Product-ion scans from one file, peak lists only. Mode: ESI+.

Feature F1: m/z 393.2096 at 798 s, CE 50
393.2094 999
322.2526 130
310.8454 33
293.8425 19
292.8352 15
282.8503 62
272.8660 66
264.8397 18
254.8554 41
229.0737 18
226.8925 28
220.9045 19
210.9204 117
204.9320 37
192.9098 145
176.9370 48
175.9069 24
174.8989 17
150.0253 32
149.0218 72
134.0949 49
120.9792 36
104.1054 15
102.9686 57
90.9751 20
86.0948 63
84.9582 176
82.9432 33
80.9463 96
72.0791 33
70.0634 42
67.0525 28
64.9756 61
57.0681 39
56.9631 79
55.0525 13

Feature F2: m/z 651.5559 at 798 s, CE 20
361.1355 52
350.1709 63
274.1036 38
256.0928 118
217.0820 30
204.1063 79
203.1027 999
185.0921 50
145.0609 134
127.0503 89
121.0841 24
120.0809 313
117.0660 71
102.0551 63
99.0553 34
70.0653 355

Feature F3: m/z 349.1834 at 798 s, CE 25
349.1830 999
203.0816 18
191.1178 6
135.0026 7
120.0808 5
86.0963 11
72.0807 15

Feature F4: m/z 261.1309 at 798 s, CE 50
261.1307 277
204.9008 54
197.9133 72
193.9184 110
183.9341 220
179.9028 72
175.9078 86
165.9235 527
150.9773 85
147.9129 287
129.9024 286
121.0171 75
120.9808 161
120.0807 147
116.9849 55
111.8919 180
107.0854 54
106.0651 145
105.0698 97
102.9703 274
95.0854 68
93.0699 111
93.0573 382
91.0543 155
86.0963 55
84.9597 999
81.0699 100
79.0542 113
72.0807 70
70.0651 107
69.0698 73
67.0543 107
57.0699 68
56.9649 896
55.9345 142
55.0543 142

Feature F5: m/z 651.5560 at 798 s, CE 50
274.1304 26
268.1660 42
256.0929 38
240.1707 25
235.1191 33
217.0820 26
216.0981 26
204.1062 23
203.1028 307
199.0715 55
189.0871 28
181.0609 30
171.0766 27
155.0816 114
145.0609 51
143.1180 58
130.0500 26
129.1024 73
127.0504 82
126.0550 25
121.0842 63
120.0809 756
117.0660 61
110.0714 297
103.0543 38
102.0551 261
99.0555 88
86.0966 242
84.0810 53
84.0446 161
71.0687 41
70.0653 999
69.0449 56
60.0446 59

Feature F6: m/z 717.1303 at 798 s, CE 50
301.1298 56
284.1607 33
282.1816 36
273.1349 33
267.1089 29
251.1506 40
247.1293 31
240.1345 42
223.1556 40
209.1037 70
201.1237 72
201.0872 33
200.1397 34
185.1287 147
183.1131 31
181.1087 43
178.1342 55
173.0924 32
169.0974 153
157.1338 167
152.1438 32
141.1026 114
136.0872 28
136.0760 93
132.1022 129
129.1026 357
111.0749 40
110.0716 732
102.0553 111
88.0397 31
87.1001 50
86.0968 999
84.0812 348
84.0448 100
83.0607 35
70.0655 175

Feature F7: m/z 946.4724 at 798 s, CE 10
946.4720 999
928.4604 18
816.3811 15
815.3775 102
801.8893 8
797.3657 12
720.8633 22
718.3616 7
687.3380 11
686.3352 81
668.3245 8
590.3024 11
558.2955 19
557.2929 175
539.2826 34
489.2552 8
458.2246 13
366.1391 8
292.1027 20
274.0922 21
204.0867 16

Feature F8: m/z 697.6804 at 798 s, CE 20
697.6803 999
692.6789 17
692.3459 47
692.0116 80
691.6771 77
683.3386 10
674.3355 9
674.0016 8
660.6539 8
660.3194 14
659.9859 13
654.6509 27
654.3166 49
653.9823 45
640.6532 12
640.3191 12
634.8273 6
615.9733 6
615.6406 7
597.6382 10
597.3051 10
552.2776 7
511.7635 6
439.1930 9
284.1241 13
173.0923 25
155.0815 10
145.0974 15
129.1022 7

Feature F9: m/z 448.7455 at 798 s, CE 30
383.2040 129
365.1933 42
337.1983 28
326.1824 44
272.1606 48
269.1610 139
252.1092 47
202.1272 24
201.1235 301
201.0872 71
195.0877 24
174.1321 68
173.1286 999
173.0923 43
128.1072 22
110.0715 91
87.0555 47
86.0967 192
60.0447 27

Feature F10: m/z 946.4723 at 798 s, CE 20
946.4728 139
815.3777 259
797.3670 161
702.2938 125
686.3350 388
669.3126 84
668.3246 266
590.3031 135
587.2668 86
573.2514 193
558.2971 114
557.2929 930
540.2792 107
539.2823 999
529.2978 259
489.2554 121
458.2245 611
444.2090 382
441.1943 101
440.2139 403
426.1984 393
411.2238 111
390.1872 103
372.1764 105
358.1605 101
357.1769 442
345.1404 109
330.1660 112
327.1301 153
296.1971 134
261.1447 90
244.0929 94
229.1185 117
201.1236 102
101.0713 98
86.0968 88

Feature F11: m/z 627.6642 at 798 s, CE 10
627.6642 999
621.9951 11
621.6622 7
603.8459 14
578.6485 11
578.3149 17
577.9802 21
465.1635 5
279.1010 32
261.0903 14
150.0584 82
104.0528 9

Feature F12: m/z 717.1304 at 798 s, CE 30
682.8510 41
657.3437 40
626.8098 44
626.3093 53
612.3115 27
586.2985 25
526.2482 37
411.2235 31
358.1611 40
314.1712 109
301.1295 35
282.1814 29
248.1324 26
247.1290 283
245.0771 35
243.1341 29
229.1185 62
227.0665 23
212.0919 40
209.1037 29
201.1236 95
201.0874 23
187.1078 29
186.1321 23
185.1286 273
169.0974 49
157.1338 228
132.1021 334
129.1025 219
110.0716 108
102.0553 98
87.1001 52
86.0967 999
84.0811 72
84.0447 29
70.0654 42

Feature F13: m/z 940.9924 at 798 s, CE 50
380.1926 123
362.1820 155
268.1655 70
267.1090 302
251.1504 165
249.0986 111
242.1499 52
241.0822 62
240.1345 91
239.1143 136
233.1400 79
225.1236 54
224.1760 81
221.1036 54
213.0873 88
211.1443 85
197.1650 66
187.0716 69
185.0923 62
183.1495 288
167.0817 110
166.0614 62
159.0767 61
157.0976 84
152.1437 76
150.0587 105
129.1026 419
110.0717 999
102.0554 143
101.0713 91
86.0969 374
84.0812 891
84.0449 200
83.0607 73
70.0656 825
56.0499 69

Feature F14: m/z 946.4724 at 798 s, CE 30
539.2824 143
458.2247 360
440.2141 793
426.1984 481
422.2036 132
413.2029 115
411.2240 154
358.1603 139
357.1771 519
345.1407 365
330.1662 210
329.1821 124
328.1140 119
327.1302 999
312.1558 182
311.1717 182
310.1038 170
294.1452 152
259.0928 248
246.1452 148
244.0931 501
243.1343 264
241.0822 110
230.1135 282
229.1187 661
213.0874 170
212.1034 693
201.1237 600
185.0925 109
183.1131 208
173.1288 298
132.1023 247
101.0713 768
86.0969 883
84.0448 204
72.0813 309

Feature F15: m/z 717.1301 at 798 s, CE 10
717.1300 999
713.6272 9

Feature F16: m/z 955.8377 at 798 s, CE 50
314.1714 37
301.1295 62
284.1609 41
282.1815 37
273.1349 35
267.1090 38
251.1506 49
249.0985 36
240.1345 58
223.1556 38
215.1394 38
209.1036 82
201.1237 33
201.0873 38
200.1396 41
189.0874 34
185.1288 214
181.1087 56
178.1342 109
169.0975 217
166.0614 35
157.1339 195
141.1026 139
136.0873 51
136.0761 109
132.1023 30
129.1026 431
111.0751 46
110.0717 999
102.0554 96
93.0451 50
86.0969 599
84.0812 378
84.0448 56
83.0608 64
70.0656 211

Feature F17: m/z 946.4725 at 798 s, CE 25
668.3245 138
573.2512 157
557.2930 283
539.2825 593
529.2984 193
459.2046 155
458.2247 721
444.2092 323
441.1940 191
440.2141 999
426.1985 783
411.2242 206
372.1760 182
358.1603 205
357.1771 725
345.1407 309
330.1662 228
327.1302 579
312.1559 167
311.1717 207
296.1972 169
294.1453 129
261.1449 136
259.0928 220
244.0931 305
243.1342 212
230.1136 249
229.1186 437
212.1033 339
201.1237 400
183.1132 170
173.1288 127
132.1023 183
101.0714 428
86.0969 442
72.0813 140

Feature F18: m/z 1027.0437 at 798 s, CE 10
1027.0433 999
657.3474 6

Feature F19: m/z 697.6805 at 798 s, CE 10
697.6803 999
692.0126 5
691.6781 7

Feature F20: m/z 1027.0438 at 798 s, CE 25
1027.0436 766
1018.5403 73
961.9984 110
961.4965 117
904.4848 106
903.9830 132
876.9807 71
876.4800 85
839.9633 105
839.4615 126
785.4398 119
782.9195 69
722.3463 96
658.3482 266
657.3452 999
639.3081 208
553.2806 193
552.2776 884
534.2667 75
526.2513 209
525.2860 70
524.2828 357
489.2554 75
440.1967 130
439.1937 792
421.1834 130
411.2246 212
411.1983 261
358.1611 71
282.1816 174
267.1091 159
251.1506 147
243.1343 94
169.0976 152
129.1026 82
110.0717 347

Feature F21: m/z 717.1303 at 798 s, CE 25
717.1299 326
685.1080 41
684.8580 86
684.6064 105
684.3561 82
683.8539 30
683.3536 86
682.8508 121
657.3456 56
627.3117 34
626.8107 75
626.3085 116
614.2918 34
612.3115 31
584.6560 44
492.7901 47
376.1712 54
358.1608 69
314.1712 137
248.1327 53
247.1290 573
245.0770 45
240.1345 31
229.1185 85
212.0918 33
201.1236 98
186.1322 32
185.1287 391
157.1338 302
132.1022 450
129.1025 255
110.0716 48
102.0553 80
87.1001 50
86.0968 999
84.0810 43

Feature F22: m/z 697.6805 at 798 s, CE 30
697.6804 204
654.3170 98
653.9835 104
597.6394 122
597.3051 137
552.2770 152
524.2825 86
512.2654 80
511.7634 174
446.2163 76
439.1934 286
421.1840 92
411.1985 220
368.1562 98
284.1242 254
267.1089 331
251.1504 225
249.0983 269
247.1292 214
231.0977 83
223.1555 160
221.1035 145
203.1026 103
173.0922 636
155.0817 556
145.0974 836
132.1022 246
129.1025 206
127.0868 241
110.0715 999
102.0552 531
100.0760 404
86.0967 479
84.0447 80
83.0607 119
74.0603 141

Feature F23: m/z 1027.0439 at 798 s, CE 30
658.3479 99
657.3451 350
639.3071 103
553.2804 105
552.2777 477
526.2515 195
525.2861 70
524.2829 309
440.1968 136
439.1938 795
421.1836 178
411.2248 227
411.1985 403
393.1884 76
380.1931 102
358.1612 105
328.2346 77
282.1816 304
267.1091 341
251.1506 292
249.0985 128
247.1295 90
243.1343 137
223.1556 172
221.1037 98
200.1397 65
169.0975 452
164.0822 107
155.0819 78
141.1026 94
129.1026 339
110.0717 999
102.0554 74
86.0969 132
84.0812 149
70.0656 118

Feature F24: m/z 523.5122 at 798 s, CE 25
511.7623 48
507.2569 68
506.2726 55
439.1934 180
421.1825 49
411.1983 64
368.1567 79
361.6769 32
311.1533 40
306.1608 53
267.1091 140
251.1506 31
249.0983 108
247.1289 204
231.0975 67
229.1183 39
223.1555 51
221.1031 32
203.1027 82
201.1234 54
184.0734 42
173.0922 377
155.0930 100
155.0815 50
145.0974 522
132.1021 385
127.0868 135
110.0715 180
110.0601 62
104.1071 43
102.0552 70
100.0760 263
87.1000 52
86.0967 999
83.0605 65
74.0603 122

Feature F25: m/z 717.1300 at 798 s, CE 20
717.1299 999
713.3785 29
713.1255 38
712.8787 35
712.6283 25
685.3601 8
685.1098 16
684.8570 48
684.6065 64
684.3560 46
683.3521 17
682.8523 24
671.3508 15
656.0999 9
655.8502 23
626.8107 11
626.3089 22
492.7899 14
376.1710 13
314.1712 29
247.1290 113
185.1287 71
157.1336 42
132.1021 65
129.1022 38
86.0968 114

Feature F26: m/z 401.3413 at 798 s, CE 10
401.3413 999
383.3304 23

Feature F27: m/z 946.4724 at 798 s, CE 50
327.1301 129
310.1036 115
293.0771 60
292.0931 91
250.0824 51
244.0931 129
229.1186 95
227.0665 99
213.0873 123
212.1032 151
201.1236 168
197.1287 75
195.0767 174
194.0927 100
185.0924 82
184.1084 69
183.1131 86
173.1288 242
167.0819 170
155.1182 78
150.0552 59
140.1437 78
140.0710 125
133.0612 251
132.1022 57
130.0502 51
129.0662 72
102.0554 118
101.0714 510
88.0397 149
86.0969 999
84.0449 739
74.0605 66
72.0813 338
69.0704 70
56.0500 68

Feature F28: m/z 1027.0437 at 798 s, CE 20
1027.0435 999
1019.0395 16
1018.5402 33
1018.0387 29
962.4982 27
961.9979 54
961.4970 56
904.9842 13
904.4842 37
903.9834 37
876.9799 13
876.4793 20
839.9642 31
839.4613 40
786.4417 12
785.4397 34
783.4207 13
782.9219 18
740.3559 15
722.3443 14
659.3505 14
658.3482 92
657.3451 308
639.3080 38
553.2808 38
552.2776 174
526.2505 24
524.2824 34
489.2549 16
440.1962 18
439.1937 96
421.1834 12
411.2246 26
411.1976 22
282.1814 15
110.0717 21

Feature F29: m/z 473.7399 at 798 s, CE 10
473.7421 117
465.2345 48
464.7345 85
458.2242 66
444.2082 25
408.1922 36
391.1903 158
390.1869 999
373.1799 29
372.1765 213
357.1768 78
262.1477 36
261.1445 379
259.0926 50
243.1340 205
133.1053 50
132.1020 909
102.0551 30
86.0966 329

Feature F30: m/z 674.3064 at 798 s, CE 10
674.3058 999
673.3195 6

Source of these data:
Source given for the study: Homo sapiens
Data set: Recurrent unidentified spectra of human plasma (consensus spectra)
